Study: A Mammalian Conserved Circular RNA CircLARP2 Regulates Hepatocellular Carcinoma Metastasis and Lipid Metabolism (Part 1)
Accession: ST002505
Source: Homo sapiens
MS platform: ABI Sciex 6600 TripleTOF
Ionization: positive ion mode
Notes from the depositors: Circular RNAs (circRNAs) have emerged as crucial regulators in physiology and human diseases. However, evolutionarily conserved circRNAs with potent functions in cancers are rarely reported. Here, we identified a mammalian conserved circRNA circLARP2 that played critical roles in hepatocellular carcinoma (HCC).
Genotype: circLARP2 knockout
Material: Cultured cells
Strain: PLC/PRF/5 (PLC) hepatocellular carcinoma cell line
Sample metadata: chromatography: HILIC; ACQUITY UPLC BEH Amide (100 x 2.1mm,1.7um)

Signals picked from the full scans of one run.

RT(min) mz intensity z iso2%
1.24 279.157 3.2e3 - -
1.24 520.328 3.0e3 - -
1.24 400.342 2.9e3 - -
1.24 136.063 2.9e3 - -
1.24 221.137 2.5e3 - -
1.24 305.155 1.5e4 - -
1.24 476.302 8.6e3 - -
1.24 357.059 8.1e3 - -
1.24 242.285 2.0e3 - -
1.25 111.055 1.1e4 1 -
1.25 158.059 4.9e3 - -
1.25 285.095 4.1e3 - -
1.25 317.324 3.9e3 - -
1.25 176.069 3.8e3 - -
1.25 191.081 2.7e3 - -
1.26 262.239 1.7e4 - -
1.26 207.122 3.9e3 - -
1.26 157.075 3.5e3 - -
1.26 334.298 3.4e3 - -
1.26 287.312 3.2e3 - -
1.26 328.235 3.0e3 - -
1.26 108.052 2.4e3 - -
1.26 372.347 2.4e3 - -
1.27 296.254 6.0e3 - -
1.27 233.172 5.1e3 - -
1.27 205.085 4.3e3 - -
1.27 257.263 2.5e3 - -
1.27 177.110 7.0e3 - -
1.27 300.154 5.9e3 - -
1.27 372.229 3.7e3 - -
1.27 477.309 3.3e3 - -
1.27 306.162 3.2e3 - -
1.28 347.333 6.1e3 - -
1.28 390.354 5.2e3 1 -
1.28 81.033 5.0e3 - -
1.28 89.070 3.6e3 - -
1.28 192.159 2.8e3 - -
1.28 746.562 2.6e3 - -
1.28 393.207 2.5e3 - -
1.29 375.367 4.9e3 - -
1.29 244.259 3.7e3 - -
1.29 377.044 2.9e3 - -
1.29 94.064 2.1e3 - -
1.30 349.182 7.0e3 - -
1.30 339.346 6.5e3 - -
1.30 131.090 5.1e3 - -
1.30 704.577 3.1e3 1 -
1.30 201.164 2.1e3 - -
1.30 374.360 1.2e4 - -
1.30 148.038 5.8e3 - -
1.30 399.026 4.9e3 - -
1.30 346.232 2.5e3 - -
1.30 115.052 2.5e3 - -
1.30 165.114 2.3e3 - -
1.30 313.272 2.2e3 - -
1.30 536.157 2.0e3 - -
1.31 357.066 7.7e3 - -
1.31 146.060 3.4e3 - -
1.31 139.109 2.8e3 - -
1.31 192.155 2.7e3 - -
1.31 426.354 2.4e3 - -
1.31 147.055 2.4e3 - -
1.32 217.107 4.0e3 - -
1.32 296.134 3.9e3 - -
1.32 108.054 3.6e3 - -
1.32 201.158 3.3e3 - -
1.32 321.311 3.1e3 - -
1.32 610.180 2.2e3 - -
1.33 175.086 8.2e3 - -
1.33 357.063 7.9e3 1 -
1.33 218.091 7.9e3 - -
1.33 199.104 4.4e3 - -
1.33 231.250 3.7e3 - -
1.33 477.304 2.6e3 - -
1.33 279.160 2.4e3 - -
1.34 211.106 9.7e3 1 -
1.34 372.344 2.6e3 - -
1.35 335.102 4.5e3 1 -
1.35 310.311 3.0e3 1 -
1.35 294.117 2.6e3 - -
1.36 363.327 5.8e3 - -
1.37 245.481 2.1e3 - -
1.39 732.545 7.7e3 - -
1.39 133.084 4.0e3 - -
1.39 151.059 3.3e3 - -
1.39 113.034 3.1e3 - -
1.39 130.049 2.4e3 - -
1.39 89.069 2.2e3 - -
1.40 126.064 3.9e3 - -
1.41 126.066 3.5e3 - -
1.41 146.059 2.7e3 - -
1.41 365.155 2.6e3 - -
1.41 228.231 2.2e3 - -
1.41 245.484 2.2e3 - -
1.42 339.343 6.1e3 - -
1.42 286.308 3.3e3 - -
1.42 148.060 2.5e3 - -
1.42 312.358 2.4e3 - -
1.44 281.104 2.5e3 - -
1.45 147.075 8.8e3 - -
1.45 318.109 2.5e3 - -
1.45 369.129 2.1e3 - -
1.46 122.060 2.3e3 - -
1.48 203.100 6.6e3 1 -
1.48 334.292 6.4e3 1 -
1.49 72.044 2.9e3 - -
1.50 168.065 1.4e4 1 -
1.50 286.138 4.5e3 1 -
1.52 393.207 3.2e3 - -
1.52 217.105 2.0e3 - -
1.53 286.105 3.7e3 - -
1.53 221.089 3.0e3 1 -
1.53 139.111 2.5e3 - -
1.56 220.217 2.3e3 - -
1.59 406.351 3.4e3 - -
1.59 304.285 2.7e3 1 -
1.60 250.092 1.1e4 1 -
1.62 513.531 3.0e3 1 -
1.62 163.042 2.9e3 - -
1.62 137.063 2.8e3 - -
1.64 286.102 4.4e3 - -
1.65 415.252 1.1e4 1 -
1.65 161.091 7.7e3 - -
1.65 485.499 5.4e3 1 -
1.65 288.252 2.5e3 - -
1.66 306.263 1.6e4 1 4
1.67 437.233 2.1e3 - -
1.70 286.104 3.8e3 1 -
1.71 359.134 3.9e3 1 -
1.72 144.065 1.5e4 - -
1.73 84.043 3.0e3 - -
1.74 242.283 4.3e3 1 -
1.76 116.069 2.7e3 - -
1.77 267.144 1.1e4 1 -
1.77 153.073 9.7e3 - -
1.77 244.262 6.2e3 1 -
1.77 272.184 2.3e3 1 -
1.78 262.072 2.7e3 - -
1.78 172.085 2.5e3 - -
1.79 124.085 7.8e3 - -
1.79 459.277 5.1e3 1 -
1.80 145.075 4.1e3 - -
1.82 214.251 6.3e3 1 -
1.83 74.059 8.2e3 - -
1.84 350.286 3.5e3 1 -
1.85 111.054 1.1e4 - -
1.85 246.206 4.4e3 1 -
1.86 135.063 3.7e3 - -
1.86 158.059 2.9e3 - -
1.86 221.091 2.6e3 - -
1.86 207.124 2.1e3 - -
1.88 300.289 1.1e4 1 -
1.88 348.307 2.0e3 - -
1.89 368.424 3.3e3 1 -
1.90 280.260 4.0e3 1 -
1.90 220.081 2.7e3 - -
1.91 130.064 1.4e4 1 -
1.91 208.169 2.6e3 - -
1.92 244.189 6.6e3 1 -
1.92 266.171 5.2e3 - -
1.94 304.298 4.8e3 1 -
1.94 254.246 2.5e3 - -
1.94 503.302 2.4e3 1 -
1.95 312.361 8.0e3 1 -
1.97 772.581 2.7e3 - -
2.01 81.044 4.6e3 - -
2.01 82.052 4.1e3 - -
2.01 501.496 2.6e3 1 -
2.02 704.572 2.9e3 - -
2.05 400.340 5.6e3 - -
2.07 564.356 1.3e4 1 7
2.08 279.158 2.0e3 - -
2.10 350.133 2.3e3 1 -
2.11 195.074 2.4e3 1 -
2.12 746.570 7.4e3 1 -
2.12 292.180 7.0e3 - -
2.12 163.097 5.3e3 1 -
2.12 208.117 2.5e3 - -
2.13 387.265 5.4e3 1 -
2.13 309.325 4.0e3 - -
2.13 266.088 2.2e3 - -
2.14 137.045 4.5e3 - -
2.16 704.521 5.5e3 - -
2.16 144.174 3.8e3 - -
2.16 139.097 3.6e3 - -
2.17 281.294 9.1e3 1 -
2.17 256.299 6.2e3 - -
2.17 214.252 2.2e3 - -
2.18 608.382 8.5e3 1 9
2.18 678.501 2.2e3 1 -
2.19 314.340 1.5e4 1 -
2.19 312.325 7.9e3 1 -
2.19 236.078 2.0e3 - -
2.21 389.113 1.8e4 1 7
2.21 246.152 3.5e3 - -
2.21 283.137 3.2e3 1 -
2.21 398.323 2.3e3 - -
2.22 228.268 9.4e3 1 -
2.22 114.036 3.7e3 - -
2.23 405.087 5.2e3 1 -
